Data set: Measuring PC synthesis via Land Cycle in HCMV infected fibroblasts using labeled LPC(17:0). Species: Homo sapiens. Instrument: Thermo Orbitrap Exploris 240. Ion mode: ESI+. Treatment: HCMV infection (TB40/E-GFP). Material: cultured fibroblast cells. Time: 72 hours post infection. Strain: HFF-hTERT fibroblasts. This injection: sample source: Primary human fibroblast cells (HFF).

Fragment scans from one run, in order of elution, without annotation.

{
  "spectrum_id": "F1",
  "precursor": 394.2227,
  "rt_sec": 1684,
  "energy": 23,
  "mz": [202.0656, 198.1138, 109.8968, 99.0801],
  "h": [100, 96, 67, 67]
}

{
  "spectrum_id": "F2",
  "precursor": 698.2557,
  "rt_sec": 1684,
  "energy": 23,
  "mz": [295.1030, 369.1222, 221.0844, 239.0945, 512.9224, 186.9567, 368.8960, 156.8685, 333.2449],
  "h": [100, 93, 65, 60, 33, 30, 30, 29, 28]
}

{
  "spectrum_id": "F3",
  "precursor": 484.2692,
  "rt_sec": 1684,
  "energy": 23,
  "mz": [484.2756, 360.0920, 87.9653, 159.9147, 363.0660, 374.7074, 82.0538, 249.8806, 242.2581, 291.9731],
  "h": [100, 58, 55, 50, 48, 47, 46, 44, 44, 44]
}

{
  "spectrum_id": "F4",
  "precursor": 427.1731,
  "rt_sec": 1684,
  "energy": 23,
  "mz": [427.1724, 106.9379, 225.7467, 189.8134],
  "h": [100, 11, 10, 9]
}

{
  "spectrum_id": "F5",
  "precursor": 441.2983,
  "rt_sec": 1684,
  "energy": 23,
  "mz": [441.2952, 88.2145, 85.2533, 82.7150, 74.3071, 144.2384, 262.6331, 54.3163, 175.4350, 271.6702],
  "h": [100, 16, 14, 14, 13, 13, 13, 13, 13, 12]
}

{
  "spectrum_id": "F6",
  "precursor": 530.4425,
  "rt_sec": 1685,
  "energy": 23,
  "mz": [104.0628, 258.7159, 183.2275, 277.0855, 152.8244, 199.0957],
  "h": [100, 95, 91, 89, 81, 81]
}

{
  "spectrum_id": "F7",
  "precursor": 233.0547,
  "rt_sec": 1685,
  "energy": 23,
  "mz": [233.0544, 89.5529, 66.2219, 73.9125, 94.6909, 73.0102, 184.2519, 56.6751],
  "h": [100, 12, 11, 10, 10, 10, 10, 9]
}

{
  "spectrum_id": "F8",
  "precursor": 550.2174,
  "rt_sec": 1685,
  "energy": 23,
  "mz": [468.9270, 203.8060, 312.9897, 156.0347, 525.5294, 83.9906, 263.0800, 316.7788, 221.9595],
  "h": [100, 94, 92, 90, 89, 88, 88, 87, 85]
}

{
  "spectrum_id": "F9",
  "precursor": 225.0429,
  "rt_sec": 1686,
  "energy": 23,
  "mz": [225.0431, 84.7202, 78.7085, 59.6865, 83.5959, 123.4960, 100.1750, 144.7074, 101.6650],
  "h": [100, 23, 22, 22, 22, 20, 20, 20, 20]
}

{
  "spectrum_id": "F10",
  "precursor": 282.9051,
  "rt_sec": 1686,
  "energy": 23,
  "mz": [221.1708, 81.9207, 197.1308, 159.0303, 111.8670],
  "h": [100, 95, 89, 88, 85]
}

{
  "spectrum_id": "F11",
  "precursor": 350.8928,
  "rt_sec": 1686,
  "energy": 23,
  "mz": [282.9047, 146.9091, 95.4086, 132.5471, 129.5787, 68.4201, 62.1441, 145.4311, 67.6182, 54.8761],
  "h": [100, 79, 78, 75, 74, 73, 73, 71, 65, 64]
}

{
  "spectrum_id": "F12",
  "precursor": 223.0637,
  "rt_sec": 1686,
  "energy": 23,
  "mz": [223.0641, 60.7976, 57.8712, 166.6500, 166.8724, 60.2598],
  "h": [100, 21, 21, 20, 19, 18]
}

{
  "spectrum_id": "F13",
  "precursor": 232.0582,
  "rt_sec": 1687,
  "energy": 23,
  "mz": [232.0581, 124.5321, 59.6263, 192.6027, 63.6612, 73.6963, 87.6730, 52.8210],
  "h": [100, 15, 14, 14, 14, 13, 13, 13]
}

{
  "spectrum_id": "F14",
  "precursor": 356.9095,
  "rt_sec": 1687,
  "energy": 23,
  "mz": [210.9375, 332.3859, 114.8416, 100.0481],
  "h": [100, 85, 83, 82]
}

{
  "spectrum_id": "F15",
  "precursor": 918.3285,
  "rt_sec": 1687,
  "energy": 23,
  "mz": [325.1120, 384.3787, 567.7935, 359.2905, 375.6837],
  "h": [100, 78, 77, 77, 75]
}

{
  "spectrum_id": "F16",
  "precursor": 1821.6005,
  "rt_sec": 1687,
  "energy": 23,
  "mz": [286.1345, 191.6967, 972.0970],
  "h": [100, 87, 86]
}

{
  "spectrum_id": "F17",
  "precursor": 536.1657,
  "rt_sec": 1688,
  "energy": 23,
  "mz": [299.0614, 415.0354, 281.0508, 292.2097, 168.1319, 281.2410, 419.3888, 503.1059, 329.1284],
  "h": [100, 59, 49, 39, 39, 38, 37, 36, 35]
}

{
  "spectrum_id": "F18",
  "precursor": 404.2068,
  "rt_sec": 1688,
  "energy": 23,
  "mz": [107.0936, 147.8214, 129.9556, 206.7582, 140.1805, 125.0276, 224.2389],
  "h": [100, 100, 92, 91, 87, 85, 85]
}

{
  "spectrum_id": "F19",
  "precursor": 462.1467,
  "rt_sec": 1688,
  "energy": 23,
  "mz": [80.9719, 142.1779, 94.9705, 156.9914, 56.9826, 311.3493],
  "h": [100, 88, 84, 83, 83, 79]
}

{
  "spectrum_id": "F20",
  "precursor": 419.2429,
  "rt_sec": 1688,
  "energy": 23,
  "mz": [102.0336, 341.0529, 302.0246, 62.8910, 206.0181, 315.8701],
  "h": [100, 98, 98, 89, 88, 82]
}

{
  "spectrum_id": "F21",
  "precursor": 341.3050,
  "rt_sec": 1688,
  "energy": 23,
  "mz": [341.3053, 173.0959, 325.6729, 283.8591, 151.1419, 191.7739, 153.0132, 67.8853, 99.0807],
  "h": [100, 48, 42, 36, 35, 35, 35, 33, 33]
}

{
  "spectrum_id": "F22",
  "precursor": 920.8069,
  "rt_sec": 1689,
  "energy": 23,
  "mz": [800.8812, 250.7937, 158.9998, 267.3428],
  "h": [100, 74, 70, 70]
}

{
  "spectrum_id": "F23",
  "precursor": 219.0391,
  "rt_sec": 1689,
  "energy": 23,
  "mz": [219.0387, 96.0914, 156.9568, 71.0546],
  "h": [100, 20, 17, 17]
}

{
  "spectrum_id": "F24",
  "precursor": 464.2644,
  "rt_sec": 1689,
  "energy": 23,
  "mz": [171.0632, 109.0201, 56.0552, 195.8363, 395.9850],
  "h": [100, 92, 88, 88, 84]
}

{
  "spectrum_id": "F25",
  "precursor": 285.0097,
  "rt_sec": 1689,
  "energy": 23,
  "mz": [90.4456, 77.2193, 204.5786, 50.0832, 53.8852, 75.0708, 109.2565, 50.5934, 79.6625],
  "h": [100, 87, 79, 77, 76, 76, 75, 71, 68]
}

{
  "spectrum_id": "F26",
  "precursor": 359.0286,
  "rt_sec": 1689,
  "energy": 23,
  "mz": [211.9930, 122.9026, 178.9251, 169.1324, 308.0677, 94.9136, 246.2544, 57.9609],
  "h": [100, 97, 87, 82, 79, 72, 72, 68]
}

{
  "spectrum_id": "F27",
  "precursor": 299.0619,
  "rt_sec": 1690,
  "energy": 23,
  "mz": [299.0629, 219.0881, 241.1774, 122.0608, 81.9755, 184.0410, 281.0520, 57.0851, 120.9554, 279.2752, 65.9455],
  "h": [100, 67, 66, 65, 65, 64, 64, 61, 60, 58, 53]
}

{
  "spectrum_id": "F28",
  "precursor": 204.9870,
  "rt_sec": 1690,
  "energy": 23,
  "mz": [204.9870, 166.1770, 156.1746, 88.9782],
  "h": [100, 11, 10, 10]
}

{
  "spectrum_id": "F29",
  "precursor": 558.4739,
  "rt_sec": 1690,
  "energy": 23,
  "mz": [380.4697, 326.2536, 121.8410, 77.0148, 71.0948, 175.8244, 377.0464, 192.1136, 288.0949, 546.1360],
  "h": [100, 98, 96, 92, 91, 88, 87, 84, 84, 82]
}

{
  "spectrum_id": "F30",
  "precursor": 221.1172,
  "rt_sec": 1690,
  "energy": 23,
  "mz": [221.1171, 90.9767, 91.1141, 149.1580, 104.9893],
  "h": [100, 36, 8, 8, 8]
}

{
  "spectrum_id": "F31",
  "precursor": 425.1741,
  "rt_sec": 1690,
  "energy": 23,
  "mz": [425.1752, 127.9413, 286.9276, 115.8885, 115.8939, 189.9108],
  "h": [100, 37, 35, 33, 33, 29]
}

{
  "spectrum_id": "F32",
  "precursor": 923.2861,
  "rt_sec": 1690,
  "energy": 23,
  "mz": [923.2858, 753.9250, 249.3065, 347.7696, 228.1610, 788.6554, 332.6978, 168.1868, 845.7399],
  "h": [100, 12, 10, 10, 9, 9, 9, 8, 8]
}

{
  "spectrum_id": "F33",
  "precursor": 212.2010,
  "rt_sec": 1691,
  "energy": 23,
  "mz": [212.2007, 86.2684, 57.1740, 54.0255, 111.7584],
  "h": [100, 20, 17, 17, 15]
}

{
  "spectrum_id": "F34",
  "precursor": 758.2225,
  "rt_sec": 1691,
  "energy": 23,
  "mz": [299.0615, 429.0887, 503.1074, 355.0700, 415.0360, 359.0285, 281.0507, 239.0942, 221.0847, 149.0452, 167.0555, 341.0184, 758.2234, 225.0432, 369.1225, 295.1036, 313.1137, 286.8764, 165.9795, 442.4735, 493.4299, 224.0968, 131.9269, 232.8155, 105.1154, 299.0403],
  "h": [100, 50, 48, 40, 38, 34, 22, 20, 18, 11, 11, 9, 8, 8, 6, 6, 5, 4, 4, 4, 4, 4, 4, 4, 3, 3]
}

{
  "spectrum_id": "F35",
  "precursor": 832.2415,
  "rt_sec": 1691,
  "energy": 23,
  "mz": [355.0701, 299.0623, 429.0886, 221.0844, 239.0959, 503.1085, 281.0509, 355.0957, 520.6000, 97.9907, 112.0372, 586.7342, 188.1737],
  "h": [100, 27, 18, 15, 14, 13, 11, 9, 8, 7, 7, 7, 6]
}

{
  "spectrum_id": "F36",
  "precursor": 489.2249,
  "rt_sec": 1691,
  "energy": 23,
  "mz": [489.2253, 55.9328, 324.1404, 221.8311, 418.1748, 106.0711, 230.1409, 229.1007, 174.9601, 65.9313, 160.9119],
  "h": [100, 9, 9, 9, 8, 8, 8, 8, 8, 7, 7]
}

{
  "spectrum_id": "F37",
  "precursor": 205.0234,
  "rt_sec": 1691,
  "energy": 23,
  "mz": [205.0236, 70.9307, 143.1196],
  "h": [100, 11, 11]
}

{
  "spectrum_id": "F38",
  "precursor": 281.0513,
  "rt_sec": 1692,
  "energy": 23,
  "mz": [281.0508, 243.1062, 61.0308],
  "h": [100, 37, 36]
}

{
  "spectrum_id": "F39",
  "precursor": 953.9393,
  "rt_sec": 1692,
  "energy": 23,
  "mz": [202.0900, 241.3649, 226.6796, 493.7561, 249.1539, 141.5040],
  "h": [100, 97, 83, 78, 77, 76]
}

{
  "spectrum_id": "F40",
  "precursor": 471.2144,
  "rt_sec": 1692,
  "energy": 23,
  "mz": [471.2149, 288.0450, 243.9028, 232.1982],
  "h": [100, 37, 31, 30]
}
